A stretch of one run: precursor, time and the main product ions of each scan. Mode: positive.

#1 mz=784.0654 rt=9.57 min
strong (>30%): 117.0901 157.1062 215.1523 337.1105 389.2580 447.3016 505.3395 563.3809 621.4081 725.8341

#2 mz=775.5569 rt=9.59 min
strong (>30%): 117.0932 175.1342 186.1260 389.2561 447.2999 505.3409 563.3818 621.4246 679.4667 737.5117

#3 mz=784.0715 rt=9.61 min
strong (>30%): 117.0925 175.1338 186.1266 389.2570 447.2991 563.3812 621.4229 725.5016 725.8408 726.5005

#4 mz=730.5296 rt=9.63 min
strong (>30%): 727.4775 727.9799 728.4841
medium (5-30%): 99.0851 108.0885 117.0910 166.1306 175.1348 505.3409 679.4742

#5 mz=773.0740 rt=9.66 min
strong (>30%): 447.2957 505.3391 771.5214
medium (5-30%): 115.0761 117.0916 233.1783 389.2525 563.3789 621.4246 679.4676

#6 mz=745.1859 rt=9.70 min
strong (>30%): 745.1849
medium (5-30%): 525.3513
weak (<5%): 87.0433 175.1353 337.1116 438.2944 525.8640 664.0410 742.5016 743.0188

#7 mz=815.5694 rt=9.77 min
strong (>30%): 815.5671
weak (<5%): 157.1032 186.1247 337.1066 371.2473 447.2983 505.3445 563.3901 621.4231 737.5076

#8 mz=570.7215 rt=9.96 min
strong (>30%): 570.7197
medium (5-30%): 203.0929 249.0687

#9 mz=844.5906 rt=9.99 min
strong (>30%): 844.5874
weak (<5%): 117.0929 157.1093 186.1235 233.1784 337.1039 447.2937 563.3855 679.4684 842.1051

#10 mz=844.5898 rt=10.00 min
strong (>30%): 844.5883
weak (<5%): 175.1387 186.1248 215.1460 389.2617 447.2967 505.3396 563.3818 621.4138 679.4614

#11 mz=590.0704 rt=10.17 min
strong (>30%): 590.0686
weak (<5%): 174.0731 204.0898 232.1128

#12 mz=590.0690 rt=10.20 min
strong (>30%): 590.0685
weak (<5%): 155.0761 174.0727 175.0687 203.0954 204.0917 261.1398 389.2540 588.4012

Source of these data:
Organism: Homo sapiens
Acquired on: maXis
Preparation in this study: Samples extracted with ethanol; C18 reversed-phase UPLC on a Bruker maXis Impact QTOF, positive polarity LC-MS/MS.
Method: C18 RP-UPLC maXis Impact positive mode
Material: skin swab
Clinical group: healthy late preterm infant
Accession: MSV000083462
